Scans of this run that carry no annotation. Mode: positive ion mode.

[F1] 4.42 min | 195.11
(70.28 0.045);(82.10 0.066);(98.02 0.112);(110.12 0.059);
(110.91 0.053);(120.93 0.042);(133.06 0.084);(134.78 0.043);
(137.48 0.133);(138.12 1.000);(149.87 0.063);(165.90 0.042);
(167.05 0.344);(175.87 0.085);(177.07 0.054);(179.01 0.110);
(179.99 0.043);(181.20 0.049)

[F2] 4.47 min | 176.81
(112.24 0.052);(116.08 0.083);(133.12 0.042);(134.94 0.136);
(140.44 0.035);(148.11 0.026);(149.03 0.125);(158.11 0.024);
(158.92 1.000);(162.13 0.029);(165.86 0.025);(176.86 0.724)

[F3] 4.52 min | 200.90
(101.01 0.032);(110.84 0.186);(127.12 0.021);(127.91 0.034);
(128.78 1.000);(146.70 0.199);(164.68 0.023);(182.87 0.289)

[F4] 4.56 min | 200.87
(101.01 0.027);(110.82 0.184);(127.94 0.051);(128.79 1.000);
(146.76 0.230);(152.86 0.029);(164.79 0.036);(182.95 0.332)

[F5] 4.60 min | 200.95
(100.98 0.031);(110.87 0.131);(127.95 0.045);(128.76 1.000);
(145.72 0.025);(146.75 0.180);(182.90 0.260);(200.77 0.027)

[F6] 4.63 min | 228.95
(70.96 0.077);(82.97 0.067);(100.72 0.043);(110.99 0.072);
(128.79 0.706);(131.12 0.035);(140.81 0.121);(146.13 0.036);
(146.84 0.750);(192.93 0.210);(210.22 0.124);(210.87 1.000);
(228.65 0.067)

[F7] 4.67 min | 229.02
(70.84 0.035);(82.96 0.044);(100.96 0.040);(128.78 0.526);
(140.94 0.118);(146.77 0.734);(192.95 0.225);(210.07 0.096);
(210.88 1.000)

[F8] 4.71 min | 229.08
(80.87 0.040);(82.82 0.059);(100.87 0.032);(110.85 0.128);
(128.14 0.080);(128.81 0.739);(140.95 0.271);(146.80 0.922);
(164.71 0.047);(181.80 0.023);(192.96 0.387);(200.26 0.028);
(210.31 0.137);(210.94 1.000);(218.32 0.043);(229.05 0.030)

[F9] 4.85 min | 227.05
(85.82 0.451);(100.02 0.220);(112.92 0.064);(129.89 0.063);
(135.39 0.092);(169.96 0.077);(170.69 0.106);(180.97 0.519);
(181.94 0.067);(194.24 0.108);(195.07 0.122);(199.04 0.710);
(201.92 0.075);(202.93 0.076);(207.94 0.167);(209.02 1.000);
(210.04 0.119);(225.51 0.058)

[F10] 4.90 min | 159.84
(55.80 0.077);(81.14 0.074);(88.90 0.226);(96.79 0.329);
(104.04 0.091);(114.73 0.110);(116.98 0.185);(118.03 0.074);
(128.91 0.580);(130.72 0.273);(132.00 0.320);(133.29 0.075);
(140.70 0.130);(141.33 0.095);(141.97 1.000);(144.51 0.164);
(146.83 0.147);(148.96 0.237)

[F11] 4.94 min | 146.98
(90.83 0.091);(97.12 0.067);(103.76 0.028);(105.01 0.192);
(105.76 0.062);(118.66 0.048);(122.75 0.051);(126.66 0.026);
(128.20 1.000);(128.87 0.932);(136.60 0.090);(146.87 0.285)

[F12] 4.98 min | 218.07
(116.06 0.044);(128.83 0.061);(133.13 0.042);(135.12 0.052);
(146.15 0.049);(160.85 0.070);(169.94 0.040);(170.96 0.039);
(185.20 0.072);(188.98 0.126);(193.49 0.042);(198.21 0.038);
(199.09 0.104);(200.26 0.135);(200.96 0.694);(203.05 1.000);
(211.80 0.071);(214.88 0.102)

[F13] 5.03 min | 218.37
(161.08 0.046);(161.87 0.025);(188.04 0.035);(200.94 0.412);
(203.07 1.000)

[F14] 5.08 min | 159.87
(55.12 0.033);(70.90 0.051);(88.00 0.046);(88.84 0.124);
(96.91 0.060);(106.73 0.112);(114.70 0.070);(124.11 0.039);
(128.83 0.538);(130.11 0.029);(130.92 0.084);(132.98 0.038);
(135.70 0.047);(138.09 0.030);(141.17 0.070);(141.99 1.000);
(146.57 0.342);(159.51 0.260)

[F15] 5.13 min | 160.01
(70.72 0.042);(79.02 0.052);(88.85 0.084);(96.77 0.032);
(107.75 0.037);(111.59 0.026);(113.74 0.050);(114.90 0.044);
(117.00 0.035);(128.94 0.245);(129.99 0.027);(130.89 0.096);
(132.03 0.051);(141.26 0.042);(142.02 1.000);(146.63 0.156);
(148.79 0.021);(154.39 0.026)

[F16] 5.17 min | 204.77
(93.92 0.549);(117.24 0.240);(120.34 0.268);(129.82 0.592);
(135.17 0.156);(148.99 1.000);(158.38 0.196);(168.60 0.184);
(169.53 0.261);(176.47 0.521);(177.11 0.608);(185.92 0.271);
(187.03 0.252);(189.23 0.262);(194.78 0.339);(198.95 0.177);
(200.77 0.231);(205.04 0.161)

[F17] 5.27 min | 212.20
(69.98 0.465);(70.93 0.178);(86.04 0.386);(110.59 0.088);
(127.01 0.475);(128.96 0.086);(138.22 0.192);(143.76 0.062);
(167.09 0.064);(168.84 0.082);(175.10 0.196);(176.20 0.117);
(181.29 0.069);(182.97 1.000);(185.95 0.079);(192.91 0.650);
(194.04 0.771);(212.31 0.153)

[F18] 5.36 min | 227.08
(67.95 0.072);(86.02 0.723);(100.06 0.101);(117.04 0.058);
(135.83 0.141);(142.88 0.056);(153.01 0.066);(156.98 0.045);
(158.59 0.064);(170.92 0.053);(180.91 0.370);(181.96 0.143);
(190.97 0.062);(197.95 0.127);(199.05 0.728);(209.06 1.000);
(209.89 0.161);(220.51 0.120)

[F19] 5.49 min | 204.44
(93.97 0.588);(113.34 0.103);(120.94 0.161);(130.89 0.190);
(133.78 0.334);(146.15 0.097);(149.05 0.214);(159.91 0.331);
(161.16 0.141);(162.30 0.469);(163.25 0.146);(175.75 0.179);
(176.96 1.000);(185.81 0.363);(186.81 0.203);(189.29 0.168);
(194.57 0.206);(204.27 0.751)

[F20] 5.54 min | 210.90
(69.96 0.160);(85.95 0.134);(120.84 0.038);(126.26 0.082);
(126.98 0.174);(128.28 0.038);(128.92 0.078);(138.10 0.044);
(140.79 0.083);(154.92 0.089);(157.06 0.034);(166.11 0.041);
(167.07 0.041);(175.04 0.054);(182.38 0.071);(183.05 0.490);
(192.92 1.000);(194.00 0.127)

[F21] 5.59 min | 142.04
(40.81 0.026);(43.92 1.000);(57.04 0.020);(57.80 0.036);
(80.76 0.051);(82.60 0.028);(84.02 0.774);(85.68 0.028);
(94.88 0.153);(98.74 0.189);(113.96 0.106);(124.14 0.092);
(130.27 0.041);(131.69 0.245)

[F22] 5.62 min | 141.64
(43.95 1.000);(58.16 0.031);(60.42 0.042);(83.93 0.252);
(85.07 0.028);(85.76 0.177);(94.87 0.047);(97.54 0.030);
(99.06 0.147);(112.85 0.071);(113.91 0.107);(122.99 0.091);
(124.09 0.105);(131.47 0.114);(139.79 0.033)

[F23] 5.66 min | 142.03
(43.08 0.088);(43.91 1.000);(53.10 0.033);(57.85 0.074);
(74.39 0.032);(83.96 0.183);(85.71 0.039);(95.28 0.022);
(98.14 0.066);(98.93 0.161);(103.98 0.042);(112.83 0.050);
(123.89 0.075);(131.65 0.031)

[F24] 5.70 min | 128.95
(44.05 0.478);(56.14 0.032);(70.96 0.022);(71.59 0.033);
(83.81 0.191);(86.44 0.052);(100.83 1.000);(110.73 0.745);
(111.39 0.106);(114.16 0.103);(115.06 0.042);(128.94 0.097)

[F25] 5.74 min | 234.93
(81.11 0.021);(109.28 0.024);(121.03 0.023);(155.13 0.031);
(179.17 0.069);(191.14 0.044);(193.04 0.035);(198.69 0.105);
(203.66 0.030);(205.69 0.038);(216.97 1.000);(225.23 0.130);
(234.99 0.067)

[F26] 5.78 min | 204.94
(94.02 0.054);(120.11 0.079);(131.62 0.039);(134.24 0.025);
(138.88 0.021);(141.17 0.066);(148.01 0.383);(149.08 0.111);
(159.11 0.096);(162.70 0.128);(176.94 0.253);(187.14 0.108);
(188.05 1.000);(189.43 0.028);(190.06 0.034);(194.32 0.032);
(196.53 0.030);(204.80 0.067)

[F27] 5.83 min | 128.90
(57.97 0.020);(82.87 0.038);(83.94 0.042);(96.80 0.031);
(100.98 0.221);(109.11 0.025);(110.03 0.021);(110.86 1.000);
(111.86 0.031);(113.96 0.040);(128.78 0.185)

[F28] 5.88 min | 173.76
(91.09 0.038);(117.80 0.026);(128.06 0.028);(128.95 0.045);
(129.92 0.094);(131.02 0.050);(141.13 0.034);(141.79 0.044);
(145.07 0.087);(149.91 0.121);(155.37 0.354);(156.04 1.000);
(159.00 0.076);(169.40 0.083)

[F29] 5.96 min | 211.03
(69.97 0.189);(85.99 0.231);(122.20 0.061);(126.95 0.071);
(129.00 0.134);(130.79 0.065);(137.10 0.062);(137.94 0.044);
(146.99 0.083);(150.78 0.040);(154.97 0.084);(164.97 0.042);
(166.07 0.045);(169.15 0.121);(174.78 0.119);(182.97 0.637);
(193.02 1.000);(194.13 0.098)

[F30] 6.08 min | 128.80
(44.89 0.049);(54.89 0.031);(82.86 0.022);(85.72 0.026);
(100.95 0.152);(108.43 0.022);(109.64 0.088);(110.85 1.000);
(111.94 0.023);(128.90 0.112)

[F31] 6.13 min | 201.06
(100.98 0.029);(110.88 0.125);(128.78 1.000);(146.78 0.233);
(158.87 0.021);(182.35 0.044);(182.97 0.281);(186.72 0.025)

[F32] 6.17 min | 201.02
(110.20 0.026);(110.94 0.159);(127.73 0.035);(128.83 1.000);
(146.71 0.155);(152.95 0.024);(164.76 0.022);(182.87 0.246)

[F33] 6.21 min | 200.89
(100.82 0.039);(110.82 0.151);(127.32 0.022);(128.22 0.169);
(128.84 1.000);(146.72 0.207);(152.38 0.029);(164.94 0.027);
(182.90 0.222)

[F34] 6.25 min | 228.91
(100.95 0.060);(110.10 0.030);(110.87 0.085);(127.92 0.041);
(128.79 0.551);(140.88 0.141);(145.62 0.021);(146.73 0.786);
(192.19 0.036);(192.99 0.193);(209.46 0.038);(210.22 0.056);
(210.88 1.000);(228.85 0.024)

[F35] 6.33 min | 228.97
(70.24 0.036);(82.88 0.103);(100.91 0.063);(110.85 0.077);
(126.85 0.064);(127.90 0.033);(128.82 0.830);(140.19 0.022);
(140.97 0.242);(146.73 0.715);(169.04 0.021);(172.92 0.021);
(175.09 0.028);(192.99 0.211);(209.42 0.050);(210.34 0.178);
(210.96 1.000)

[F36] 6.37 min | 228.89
(70.98 0.022);(82.50 0.043);(100.87 0.073);(110.01 0.027);
(110.77 0.085);(127.32 0.023);(128.14 0.068);(128.81 0.608);
(140.75 0.120);(146.80 0.761);(193.07 0.204);(210.20 0.129);
(210.91 1.000)

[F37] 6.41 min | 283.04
(156.86 0.134);(218.19 0.059);(218.87 1.000);(223.86 0.113);
(227.68 0.061);(232.71 0.068);(233.98 0.176);(234.93 0.156);
(236.24 0.323);(240.87 0.340);(247.04 0.150);(252.06 0.076);
(254.81 0.168);(255.42 0.054);(257.54 0.114);(258.67 0.127);
(259.56 0.618);(264.75 0.346)

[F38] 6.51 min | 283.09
(94.70 0.070);(167.08 0.055);(197.57 0.062);(210.73 0.052);
(218.97 1.000);(223.11 0.122);(235.01 0.067);(235.74 0.186);
(236.58 0.259);(240.69 0.065);(253.75 0.112);(254.77 0.139);
(255.71 0.060);(257.18 0.086);(258.23 0.122);(259.53 0.314);
(264.17 0.080);(265.01 0.111)

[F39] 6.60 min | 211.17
(69.96 0.238);(85.99 0.190);(126.63 0.088);(128.91 0.081);
(131.10 0.050);(138.05 0.067);(140.96 0.094);(149.01 0.071);
(154.98 0.055);(165.03 0.065);(167.09 0.071);(174.93 0.126);
(182.40 0.057);(183.05 0.679);(192.17 0.075);(192.97 1.000);
(194.04 0.167);(211.15 0.047)

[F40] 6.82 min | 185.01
(67.90 0.065);(68.92 0.101);(70.10 0.052);(79.04 0.050);
(85.91 0.510);(98.91 0.040);(110.78 0.119);(112.05 0.058);
(122.33 0.027);(123.12 0.034);(137.09 0.024);(138.98 0.185);
(140.84 0.078);(156.92 1.000);(161.69 0.122);(166.86 0.300);
(168.04 0.130);(184.95 0.060)

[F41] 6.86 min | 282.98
(218.32 0.069);(218.95 1.000);(229.05 0.056);(230.79 0.036);
(231.48 0.052);(232.44 0.045);(234.77 0.115);(235.41 0.088);
(236.39 0.446);(238.81 0.097);(240.53 0.064);(248.31 0.092);
(258.40 0.245);(259.52 0.605);(263.39 0.058);(264.92 0.161);
(269.04 0.055);(283.02 0.127)

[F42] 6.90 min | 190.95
(71.01 1.000);(96.86 0.510);(110.85 0.114);(117.86 0.286);
(119.86 0.093);(123.05 0.107);(124.87 0.110);(130.10 0.102);
(131.12 0.338);(133.95 0.086);(148.94 0.855);(158.14 0.124);
(158.88 0.765);(160.90 0.365);(166.04 0.130);(166.81 0.447);
(172.92 0.437);(174.73 0.089)

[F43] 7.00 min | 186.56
(82.34 0.093);(114.72 0.383);(128.18 0.109);(128.87 1.000);
(135.94 0.091);(141.06 0.150);(142.85 0.198);(146.74 0.649);
(154.80 0.074);(158.34 0.207);(159.10 0.164);(162.84 0.130);
(163.67 0.891);(168.16 0.242);(169.01 0.325);(172.86 0.163);
(180.77 0.078);(181.54 0.938)

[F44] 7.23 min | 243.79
(135.28 0.112);(139.78 0.235);(151.16 0.167);(152.14 0.337);
(156.63 0.128);(168.62 0.176);(171.94 0.386);(178.93 1.000);
(180.03 0.536);(182.93 0.151);(186.80 0.379);(196.20 0.089);
(198.04 0.253);(201.85 0.143);(214.99 0.378);(225.10 0.643);
(228.92 0.162);(232.53 0.250)

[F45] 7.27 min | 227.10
(67.77 0.053);(85.98 0.303);(96.95 0.054);(99.78 0.087);
(113.68 0.049);(142.84 0.116);(152.87 0.080);(168.91 0.104);
(170.51 0.077);(180.95 0.313);(190.78 0.057);(195.07 0.069);
(198.95 0.405);(206.31 0.061);(207.48 0.059);(209.00 1.000);
(210.05 0.056);(220.55 0.052)

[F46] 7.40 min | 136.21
(55.02 0.065);(90.88 0.186);(97.18 0.046);(99.89 0.030);
(106.98 1.000);(107.66 0.315);(109.07 0.191);(117.35 0.244);
(117.95 0.045);(119.97 0.450)

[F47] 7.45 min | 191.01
(70.91 1.000);(94.82 0.129);(96.86 0.306);(98.04 0.074);
(110.78 0.107);(117.88 0.069);(121.12 0.055);(130.89 0.365);
(146.22 0.064);(148.70 0.675);(152.82 0.134);(158.01 0.144);
(158.88 0.904);(160.84 0.443);(162.01 0.101);(166.75 0.895);
(173.02 0.590);(176.81 0.095)

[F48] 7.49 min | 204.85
(119.76 0.125);(129.59 0.303);(130.96 0.249);(134.31 0.081);
(145.02 0.101);(147.92 0.454);(149.05 0.623);(163.13 0.826);
(172.07 0.148);(176.75 1.000);(180.16 0.198);(185.96 0.486);
(186.98 0.189);(188.08 0.170);(189.92 0.166);(194.57 0.115);
(201.42 0.113);(205.08 0.237)

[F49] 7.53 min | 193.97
(57.92 0.124);(70.65 0.056);(134.13 0.029);(135.04 1.000);
(136.16 0.037);(150.85 0.030);(165.31 0.122);(174.86 0.125);
(175.92 0.023)

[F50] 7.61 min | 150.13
(44.55 0.253);(93.78 0.570);(121.05 1.000);(121.78 0.188);
(122.85 0.222);(132.73 0.338)

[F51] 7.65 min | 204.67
(94.05 0.125);(120.04 0.191);(120.89 0.183);(121.94 0.340);
(133.87 0.382);(148.64 0.542);(157.92 0.173);(159.15 0.147);
(160.51 0.274);(163.32 0.619);(174.88 0.664);(175.58 0.202);
(177.00 1.000);(185.96 0.626);(186.99 0.281);(188.98 0.368);
(189.96 0.221);(198.53 0.151)

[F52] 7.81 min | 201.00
(110.86 0.252);(127.15 0.038);(128.23 0.071);(128.85 1.000);
(146.78 0.174);(152.85 0.024);(182.88 0.406)

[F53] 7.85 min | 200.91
(100.98 0.039);(110.90 0.163);(126.93 0.030);(128.75 1.000);
(146.67 0.177);(152.92 0.025);(155.12 0.023);(172.56 0.020);
(182.89 0.401)

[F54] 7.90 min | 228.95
(82.90 0.056);(100.78 0.055);(110.81 0.077);(128.04 0.020);
(128.83 0.469);(140.92 0.128);(145.50 0.055);(146.74 0.577);
(166.87 0.036);(181.90 0.033);(182.92 0.050);(192.92 0.090);
(204.26 0.025);(209.82 0.047);(210.87 1.000)

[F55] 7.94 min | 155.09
(69.13 0.037);(69.98 0.326);(85.39 0.039);(98.25 0.121);
(98.97 0.325);(112.93 0.220);(114.60 0.040);(126.42 0.114);
(127.03 1.000);(128.04 0.103)

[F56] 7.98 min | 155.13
(69.90 0.445);(71.27 0.025);(82.05 0.075);(99.03 0.185);
(110.18 0.027);(125.96 0.052);(127.04 1.000);(127.99 0.071);
(131.51 0.038);(138.13 0.031)

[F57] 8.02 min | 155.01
(70.02 0.600);(80.87 0.049);(81.82 0.122);(98.04 0.056);
(98.95 0.094);(109.01 0.042);(125.85 0.022);(126.96 1.000);
(136.89 0.023)

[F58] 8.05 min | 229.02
(82.91 0.093);(100.56 0.042);(110.81 0.096);(115.10 0.029);
(126.71 0.031);(128.15 0.042);(128.85 0.449);(140.83 0.198);
(146.75 0.590);(166.84 0.032);(170.01 0.029);(183.02 0.063);
(193.05 0.218);(199.84 0.026);(209.47 0.034);(210.22 0.099);
(210.90 1.000);(229.01 0.072)

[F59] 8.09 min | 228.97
(87.07 0.028);(101.14 0.033);(110.90 0.054);(126.55 0.027);
(128.22 0.048);(128.86 0.580);(140.57 0.113);(142.84 0.078);
(145.92 0.027);(146.77 0.871);(166.14 0.035);(169.87 0.165);
(174.56 0.042);(193.02 0.220);(201.13 0.118);(210.13 0.243);
(210.95 1.000);(228.91 0.105)

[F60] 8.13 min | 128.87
(82.96 0.069);(88.00 0.041);(98.23 0.036);(99.79 0.147);
(101.13 0.120);(110.85 1.000);(128.87 0.128)

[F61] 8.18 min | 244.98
(120.08 0.025);(125.04 0.021);(152.85 0.108);(181.08 1.000);
(199.07 0.025);(226.35 0.032);(227.01 0.378);(231.03 0.026);
(234.41 0.028)

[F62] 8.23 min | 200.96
(100.84 0.036);(110.82 0.116);(127.91 0.066);(128.79 1.000);
(130.30 0.022);(146.79 0.161);(152.94 0.023);(182.92 0.238)

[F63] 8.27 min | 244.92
(120.19 0.045);(125.05 0.038);(152.96 0.117);(179.10 0.046);
(181.05 1.000);(217.03 0.023);(226.95 0.538)

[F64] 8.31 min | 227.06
(86.00 0.238);(100.13 0.058);(116.84 0.102);(141.80 0.063);
(143.91 0.061);(153.03 0.037);(162.57 0.039);(171.07 0.047);
(179.02 0.106);(180.86 0.175);(182.34 0.095);(183.07 0.036);
(197.74 0.088);(199.02 0.556);(209.00 1.000);(210.03 0.078);
(225.22 0.071);(226.67 0.177)

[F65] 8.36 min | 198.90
(69.82 0.023);(125.02 0.104);(153.07 0.228);(170.24 0.024);
(179.97 0.026);(180.97 1.000)

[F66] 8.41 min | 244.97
(124.86 0.021);(152.78 0.152);(179.16 0.033);(181.07 1.000);
(227.00 0.477)

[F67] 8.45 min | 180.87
(70.07 0.028);(95.98 0.042);(120.07 0.020);(121.22 0.024);
(124.21 0.079);(124.91 0.662);(135.00 0.031);(138.22 0.021);
(152.33 0.131);(153.01 1.000);(162.04 0.035)

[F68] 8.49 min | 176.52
(93.80 0.029);(100.42 0.037);(106.69 0.040);(117.27 0.029);
(133.50 0.029);(134.91 0.185);(147.66 0.081);(149.01 0.307);
(149.77 0.066);(157.79 0.168);(158.92 1.000);(160.16 0.079);
(160.99 0.072);(163.69 0.039);(167.99 0.033);(172.93 0.035);
(176.80 0.506)

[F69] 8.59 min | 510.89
(151.31 0.304);(335.03 0.153);(356.22 0.170);(366.86 0.133);
(403.80 0.551);(408.44 0.471);(437.94 0.707);(447.12 0.403);
(460.23 0.599);(463.14 0.212);(469.03 1.000);(474.67 0.832);
(482.88 0.226);(486.76 0.132);(493.08 0.635);(505.77 0.279);
(507.99 0.195);(510.71 0.250)

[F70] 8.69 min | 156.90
(57.97 0.101);(68.82 0.022);(70.89 0.043);(71.97 1.000);
(75.08 0.032);(81.85 0.032);(83.00 0.165);(83.92 0.221);
(99.92 0.083);(100.66 0.421);(110.77 0.076);(111.87 0.833);
(128.08 0.106);(128.95 0.725);(129.87 0.033);(139.61 0.149)

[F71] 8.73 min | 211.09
(67.94 0.136);(70.00 0.763);(71.07 0.078);(85.94 0.509);
(113.82 0.136);(126.84 0.192);(138.20 0.060);(146.85 0.104);
(153.05 0.154);(154.97 0.159);(166.94 0.297);(179.12 0.318);
(183.02 1.000);(187.59 0.067);(192.03 0.053);(192.90 0.975);
(194.09 0.132);(209.34 0.060)

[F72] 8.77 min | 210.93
(67.85 0.184);(70.00 0.994);(71.30 0.141);(86.04 1.000);
(110.14 0.183);(125.98 0.171);(126.98 0.750);(130.98 0.101);
(138.17 0.110);(146.95 0.161);(152.76 0.200);(155.05 0.246);
(156.75 0.104);(164.96 0.423);(167.19 0.108);(178.99 0.312);
(183.16 0.915);(192.85 0.903)

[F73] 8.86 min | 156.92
(54.82 0.039);(57.97 0.194);(59.09 0.032);(71.94 1.000);
(82.93 0.248);(83.99 0.106);(86.10 0.029);(99.03 0.103);
(100.01 0.141);(100.75 0.387);(101.37 0.059);(110.50 0.062);
(111.81 0.988);(113.89 0.027);(126.70 0.034);(127.99 0.077);
(128.91 0.800);(139.67 0.205)

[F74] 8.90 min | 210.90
(67.84 0.069);(70.05 1.000);(82.19 0.094);(85.93 0.658);
(111.02 0.057);(113.77 0.180);(126.94 0.162);(128.68 0.076);
(138.06 0.078);(146.62 0.040);(154.57 0.082);(164.87 0.110);
(167.21 0.069);(174.26 0.137);(174.89 0.047);(182.15 0.127);
(183.18 0.321);(192.98 0.357)

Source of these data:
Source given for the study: lichen-associated bacterial communities
Acquired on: Ion trap LC/MS Thermo
Preparation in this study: Bacterial extracts analysed by LC-MS on a Thermo ion trap instrument in positive ionisation mode.
Sample: method: positive mode, ion trap LC-MS
Title: lichen-associated bacterial communities extracts positive mode
